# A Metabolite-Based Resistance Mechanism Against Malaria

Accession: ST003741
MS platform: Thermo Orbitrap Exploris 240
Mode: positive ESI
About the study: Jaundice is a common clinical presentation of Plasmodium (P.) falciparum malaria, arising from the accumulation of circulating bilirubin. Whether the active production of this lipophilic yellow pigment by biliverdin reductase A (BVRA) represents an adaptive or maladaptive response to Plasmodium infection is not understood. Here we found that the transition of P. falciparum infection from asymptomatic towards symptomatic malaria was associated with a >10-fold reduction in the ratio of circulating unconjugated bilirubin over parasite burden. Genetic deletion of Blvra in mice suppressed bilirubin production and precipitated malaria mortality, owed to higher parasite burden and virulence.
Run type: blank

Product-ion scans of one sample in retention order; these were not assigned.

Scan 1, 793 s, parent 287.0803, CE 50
peaks = [
    (68.0293, 39),
    (73.0285, 42),
    (82.9717, 40),
    (174.8997, 44),
    (177.0681, 100),
    (180.0812, 84),
    (215.0014, 51)
]

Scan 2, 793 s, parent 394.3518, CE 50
peaks = [
    (50.3637, 74),
    (99.9571, 85),
    (100.8899, 85),
    (106.4603, 100)
]

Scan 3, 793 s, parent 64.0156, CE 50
peaks = [
    (50.1545, 100),
    (50.8772, 92)
]

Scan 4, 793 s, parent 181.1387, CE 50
peaks = [
    (42.8493, 26),
    (50.2423, 28),
    (61.0591, 34),
    (63.3500, 30),
    (74.0786, 100),
    (75.1217, 28),
    (87.7221, 28),
    (126.9969, 27),
    (127.8205, 27)
]

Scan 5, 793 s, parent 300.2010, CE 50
peaks = [
    (53.9103, 88),
    (77.5776, 85),
    (92.5313, 100),
    (95.2426, 78),
    (238.1295, 89)
]

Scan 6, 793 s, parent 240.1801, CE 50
peaks = [
    (89.8491, 82),
    (91.5556, 78),
    (106.3565, 73),
    (114.8670, 77),
    (160.4411, 100),
    (168.2836, 82)
]

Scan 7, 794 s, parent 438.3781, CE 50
peaks = [
    (74.2708, 100),
    (94.8720, 96),
    (117.9094, 96),
    (123.0851, 77),
    (337.4358, 94)
]

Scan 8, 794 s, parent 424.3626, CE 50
peaks = [
    (75.4420, 88),
    (81.7497, 79),
    (82.9780, 73),
    (85.6979, 77),
    (91.0029, 74),
    (95.7344, 83),
    (120.6714, 93),
    (150.5981, 90),
    (166.5254, 89),
    (269.0258, 100)
]

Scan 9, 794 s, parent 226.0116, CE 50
peaks = [
    (55.1025, 100),
    (85.6237, 94),
    (183.0420, 96)
]

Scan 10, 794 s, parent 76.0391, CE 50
peaks = [
    (48.7440, 39),
    (76.0393, 100)
]

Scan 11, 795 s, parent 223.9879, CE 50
peaks = [
    (51.5267, 91),
    (55.9356, 100),
    (74.5374, 91),
    (104.2964, 84)
]

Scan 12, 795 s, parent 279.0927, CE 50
peaks = [
    (141.1384, 44),
    (219.0564, 68),
    (257.7234, 46),
    (279.0926, 100)
]

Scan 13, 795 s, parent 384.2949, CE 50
peaks = [
    (193.3982, 99),
    (233.3030, 100)
]

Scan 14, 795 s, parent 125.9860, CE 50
peaks = [
    (41.1391, 60),
    (46.3807, 56),
    (61.2486, 62),
    (84.9598, 100),
    (101.9309, 74),
    (108.0450, 76)
]

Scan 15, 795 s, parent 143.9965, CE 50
peaks = [
    (48.9919, 26),
    (55.8488, 32),
    (72.0809, 100),
    (84.9221, 27)
]

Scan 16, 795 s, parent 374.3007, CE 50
peaks = [
    (52.0505, 99),
    (67.3747, 87),
    (79.7364, 100),
    (121.1898, 94),
    (148.8337, 90)
]

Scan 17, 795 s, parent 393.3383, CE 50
peaks = [
    (50.6024, 21),
    (55.2481, 22),
    (56.1326, 29),
    (64.5888, 25),
    (74.2742, 23),
    (76.4331, 23),
    (82.7743, 22),
    (106.3394, 22),
    (112.2228, 26),
    (150.1287, 25),
    (322.2537, 100)
]

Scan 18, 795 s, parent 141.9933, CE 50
peaks = [
    (42.1181, 81),
    (44.3841, 91),
    (46.2220, 98),
    (55.7737, 100),
    (56.9170, 84),
    (74.7103, 85),
    (85.5978, 82)
]

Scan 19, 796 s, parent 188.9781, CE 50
peaks = [
    (42.8250, 100),
    (45.2937, 79),
    (59.5848, 81),
    (59.8779, 69),
    (65.7377, 73),
    (81.4684, 88),
    (99.0349, 85),
    (134.5078, 95)
]

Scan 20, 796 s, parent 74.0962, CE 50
peaks = [
    (46.0651, 10),
    (74.0964, 100)
]

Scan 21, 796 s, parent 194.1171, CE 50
peaks = [
    (58.0650, 31),
    (68.9723, 7),
    (107.0491, 29),
    (135.0437, 100),
    (194.1171, 55)
]

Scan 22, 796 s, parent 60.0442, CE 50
peaks = [
    (42.0337, 2),
    (43.0178, 35),
    (60.0443, 100)
]

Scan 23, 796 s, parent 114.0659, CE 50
peaks = [
    (44.0494, 87),
    (72.0807, 52),
    (114.0663, 100)
]

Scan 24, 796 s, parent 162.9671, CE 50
peaks = [
    (52.1823, 87),
    (59.5317, 98),
    (61.8410, 85),
    (90.5562, 89),
    (95.5648, 89),
    (103.1636, 100),
    (131.3376, 92)
]

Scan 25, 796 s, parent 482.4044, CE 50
peaks = [
    (52.4494, 81),
    (53.8115, 87),
    (67.1952, 81),
    (68.2697, 100),
    (91.0560, 90),
    (163.8879, 86),
    (220.8913, 94),
    (227.6514, 87)
]

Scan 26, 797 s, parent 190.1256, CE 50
peaks = [
    (94.8078, 78),
    (190.1248, 100)
]

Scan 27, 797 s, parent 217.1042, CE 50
peaks = [
    (54.0170, 90),
    (56.9187, 93),
    (58.9299, 98),
    (75.0229, 89),
    (76.8783, 84),
    (78.0722, 100),
    (83.1071, 81),
    (117.1261, 93),
    (117.9122, 83),
    (122.0020, 86),
    (132.1480, 88),
    (133.0259, 91),
    (161.0841, 81),
    (162.9043, 79),
    (179.0468, 83),
    (192.8415, 79),
    (198.1292, 82),
    (212.2547, 89)
]

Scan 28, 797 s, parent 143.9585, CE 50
peaks = [
    (44.0292, 36),
    (59.5677, 38),
    (70.3579, 40),
    (72.0808, 100),
    (108.0406, 36),
    (120.4880, 34)
]

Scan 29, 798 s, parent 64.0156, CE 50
peaks = [
    (42.1273, 100),
    (46.6293, 96),
    (59.2029, 90)
]

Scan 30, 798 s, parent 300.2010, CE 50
peaks = [
    (118.2497, 85),
    (144.6544, 99),
    (224.9751, 100)
]
